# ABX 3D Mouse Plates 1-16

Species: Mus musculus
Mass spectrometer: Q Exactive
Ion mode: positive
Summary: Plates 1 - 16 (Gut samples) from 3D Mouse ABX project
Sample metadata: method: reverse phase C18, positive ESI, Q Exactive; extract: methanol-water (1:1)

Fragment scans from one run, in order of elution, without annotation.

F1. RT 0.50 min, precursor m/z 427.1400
Product m/z,height (%)
70.0655,20.7
74.8833,3.7
110.9914,4.1
199.0606,21.3
324.0770,46.2
340.0727,100.0
413.8304,4.8
427.1420,17.8

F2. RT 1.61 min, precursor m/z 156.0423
Product m/z,height (%)
72.9375,52.4
74.0968,15.1
90.9478,24.6
108.9586,5.3
113.9638,76.8
115.9640,10.2
130.0632,14.0
131.9744,52.6
132.9586,5.3
156.0423,100.0

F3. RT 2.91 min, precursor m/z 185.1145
Product m/z,height (%)
63.9929,5.1
84.9598,100.0
86.0968,25.0
102.9703,27.8
116.9714,7.6
162.0076,13.7
185.1152,81.9

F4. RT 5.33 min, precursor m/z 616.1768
Product m/z,height (%)
70.0654,1.8
84.0809,1.6
86.0965,1.8
498.1508,15.0
499.1543,2.3
543.1492,1.8
557.1639,49.7
558.1679,8.1
616.1776,100.0

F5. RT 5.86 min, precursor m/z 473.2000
Product m/z,height (%)
154.9420,12.5
172.9526,35.7
190.9628,14.9
210.9685,18.6
228.9787,26.3
319.1948,28.1
337.2054,35.2
455.1872,27.7
456.1907,3.5
473.1981,100.0

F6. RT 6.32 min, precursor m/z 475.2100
Product m/z,height (%)
136.9315,6.2
154.9420,18.9
172.9526,37.5
190.9628,12.1
210.9684,20.1
228.9789,27.2
321.2095,7.3
339.2205,12.3
457.2029,14.4
475.2140,100.0

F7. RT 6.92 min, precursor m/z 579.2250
Product m/z,height (%)
104.1072,7.7
187.9165,7.0
188.9247,16.5
205.9282,3.9
212.9485,13.5
239.9370,13.9
256.9384,100.0
283.9626,10.9
294.9535,15.2
312.9644,24.6

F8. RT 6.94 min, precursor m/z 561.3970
Product m/z,height (%)
86.0963,5.3
92.0427,4.2
104.1071,25.8
530.3107,3.6
561.3983,100.0

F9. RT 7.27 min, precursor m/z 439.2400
Product m/z,height (%)
319.1945,77.1
320.1973,6.1
337.2051,100.0
338.2086,11.4
360.2211,5.1
393.2313,8.3

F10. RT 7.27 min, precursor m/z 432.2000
Product m/z,height (%)
79.0543,4.0
95.0856,5.5
109.1015,4.0
112.9999,55.7
169.0263,100.0
170.0293,4.2
189.1146,3.9
214.1141,3.5
283.8847,4.1
359.1685,36.1

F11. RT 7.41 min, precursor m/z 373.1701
Product m/z,height (%)
55.9350,22.5
72.9374,12.0
90.9480,12.7
151.9771,11.2
165.9715,11.5
286.1389,9.6
328.1108,11.6
330.1286,35.1
332.1437,100.0
333.1491,29.8

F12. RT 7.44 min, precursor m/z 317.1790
Product m/z,height (%)
56.9653,9.8
93.9869,2.5
115.9645,4.0
242.8944,2.3
243.2130,2.6
276.2508,2.4
317.1786,100.0

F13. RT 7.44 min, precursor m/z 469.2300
Product m/z,height (%)
62.9821,31.6
124.9379,7.7
152.0867,5.2
156.9639,58.0
183.0419,11.7
287.2378,7.2
331.9476,6.4
368.3530,23.9
437.2055,88.8
469.2314,100.0

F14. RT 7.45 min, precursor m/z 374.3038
Product m/z,height (%)
89.0116,2.5
90.9478,3.4
127.8941,2.4
178.9785,2.5
329.1195,2.7
330.1293,3.2
331.1325,3.5
332.1432,13.1
333.1473,24.1
374.3038,100.0

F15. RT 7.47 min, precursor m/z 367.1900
Product m/z,height (%)
116.9722,55.2
116.9846,32.6
158.9950,31.0
173.0112,60.9
174.9904,77.0
177.0061,47.1
189.0062,90.2
191.0212,28.6
303.1467,100.0
321.1574,75.4

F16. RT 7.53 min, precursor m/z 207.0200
Product m/z,height (%)
115.9643,100.0
116.9723,6.1
133.9749,41.4
156.9909,5.6
165.9912,5.6
184.0019,12.6

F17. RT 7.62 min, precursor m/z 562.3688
Product m/z,height (%)
55.9350,33.8
90.9478,32.6
151.9769,31.8
238.0656,26.5
251.0737,23.7
252.0809,27.9
256.0753,37.3
269.0835,29.2
306.1270,33.4
308.1434,100.0

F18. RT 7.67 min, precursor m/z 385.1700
Product m/z,height (%)
140.9846,21.2
155.0004,23.6
169.0160,24.3
170.9953,20.6
174.9905,42.1
189.0060,100.0
203.0215,21.6
211.0268,25.5
215.0214,21.7
385.1684,76.6

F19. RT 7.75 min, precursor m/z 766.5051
Product m/z,height (%)
55.9348,10.4
238.0646,10.6
256.0758,17.8
335.1664,15.2
336.1750,100.0
337.1818,37.2
339.2895,45.6
354.1866,11.8
355.1943,29.6
410.2115,31.0

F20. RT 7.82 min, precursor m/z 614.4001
Product m/z,height (%)
55.9349,10.3
90.9478,9.0
165.9715,8.3
275.0727,14.4
277.0885,12.0
278.0963,14.0
295.0987,8.8
332.1429,16.1
334.1593,100.0
335.1638,12.7

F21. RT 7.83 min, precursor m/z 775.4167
Product m/z,height (%)
158.9058,5.6
200.1524,5.4
245.9534,4.6
325.2133,11.2
419.1201,100.0
420.1225,5.4
437.1318,26.5
487.5720,6.2
603.1818,6.2

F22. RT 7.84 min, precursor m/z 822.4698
Product m/z,height (%)
62.9821,6.3
88.9975,26.8
327.2274,100.0
328.2300,9.1
430.1762,25.0
448.1872,3.8
822.4705,12.5

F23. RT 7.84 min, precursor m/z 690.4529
Product m/z,height (%)
55.9348,7.7
238.0648,8.2
256.0763,21.2
334.1614,24.5
335.1675,22.8
336.1746,100.0
337.1800,19.5
354.1864,14.9
355.1952,19.9
410.2125,8.9

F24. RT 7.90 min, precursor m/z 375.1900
Product m/z,height (%)
55.9348,11.4
90.9478,8.1
275.0741,14.9
277.0879,13.8
278.0957,10.0
295.0999,10.2
332.1431,15.3
333.1451,12.3
334.1592,100.0
335.1669,61.8

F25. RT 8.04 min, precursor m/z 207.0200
Product m/z,height (%)
115.9642,100.0
116.9720,5.8
133.9748,40.4
156.9910,5.2
165.9912,5.9
184.0018,11.8

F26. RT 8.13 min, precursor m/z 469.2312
Product m/z,height (%)
62.9822,30.8
124.9375,15.6
134.0617,6.8
156.9641,51.9
273.7360,7.3
345.3096,7.7
356.6898,8.5
362.1974,8.1
437.2045,78.3
469.2296,100.0

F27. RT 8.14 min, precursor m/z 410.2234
Product m/z,height (%)
55.9350,40.2
72.9375,35.0
90.9479,29.2
113.0002,15.8
113.9639,100.0
129.9717,17.2
131.9746,48.0
131.9869,20.6
151.9767,34.4
364.1920,27.2

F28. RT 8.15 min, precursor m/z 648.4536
Product m/z,height (%)
55.9350,97.4
72.9375,63.8
90.9479,88.5
113.9765,48.8
129.9714,43.9
131.9870,58.4
151.9770,76.5
185.9978,45.5
310.1597,100.0
329.1772,73.3

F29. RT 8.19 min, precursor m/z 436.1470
Product m/z,height (%)
158.9952,28.5
173.0112,47.3
174.9901,45.9
177.0066,31.4
189.0065,43.3
195.0679,18.3
203.0215,17.7
313.1671,36.7
331.1784,100.0
349.1897,77.6

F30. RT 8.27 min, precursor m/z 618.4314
Product m/z,height (%)
55.9349,48.9
90.9477,40.2
151.9769,40.4
238.0664,39.8
251.0733,33.3
252.0805,49.1
256.0759,43.0
270.0916,30.2
334.1583,42.4
336.1746,100.0

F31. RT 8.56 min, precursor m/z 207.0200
Product m/z,height (%)
115.9642,100.0
116.9723,6.7
133.9748,41.8
156.9909,6.2
165.9911,5.3
184.0017,10.7

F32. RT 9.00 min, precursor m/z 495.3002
Product m/z,height (%)
72.9125,4.7
91.9288,5.3
104.1070,5.4
184.0734,22.9
495.3019,100.0

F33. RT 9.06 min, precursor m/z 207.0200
Product m/z,height (%)
113.9639,5.2
115.9642,100.0
116.9723,6.1
133.9748,39.6
156.9909,6.2
165.9911,6.0
184.0018,11.0

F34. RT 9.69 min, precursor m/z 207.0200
Product m/z,height (%)
115.9643,100.0
116.9720,5.1
133.9749,39.0
156.9907,5.9
165.1135,5.0
165.9913,6.0
184.0015,12.1

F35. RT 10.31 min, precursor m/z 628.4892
Product m/z,height (%)
82.0529,5.6
245.2201,5.1
282.2805,17.9
300.2932,6.4
415.9617,5.8
518.6105,5.5
560.5029,100.0
561.5050,11.3

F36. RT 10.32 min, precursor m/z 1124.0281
Product m/z,height (%)
57.0409,4.4
147.9993,4.8
231.8237,5.9
445.3306,6.0
503.0861,6.2
510.1345,5.9
560.5023,58.6
586.5168,100.0
587.5215,13.7

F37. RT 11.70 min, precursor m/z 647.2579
Product m/z,height (%)
142.9390,25.5
164.9206,100.0
202.9453,5.3
226.9511,6.7
232.9080,34.1
250.1592,5.4
268.7769,5.0

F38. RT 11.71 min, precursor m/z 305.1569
Product m/z,height (%)
80.0498,3.0
90.0465,2.2
90.9769,15.2
125.1631,2.2
189.0958,3.6
248.9883,2.9
305.1572,100.0

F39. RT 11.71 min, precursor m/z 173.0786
Product m/z,height (%)
80.9021,1.9
173.0789,100.0

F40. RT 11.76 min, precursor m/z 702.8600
Product m/z,height (%)
90.9768,58.2
158.9644,66.3
226.9519,100.0
294.9385,3.8
362.9269,12.6

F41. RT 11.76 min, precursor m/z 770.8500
Product m/z,height (%)
90.9768,48.3
158.9644,54.2
226.9519,100.0
294.9392,4.2
362.9270,14.8
430.9145,4.8

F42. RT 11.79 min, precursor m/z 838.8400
Product m/z,height (%)
90.9768,36.9
158.9644,44.7
226.9520,100.0
294.9393,4.6
362.9270,19.9
430.9148,11.8
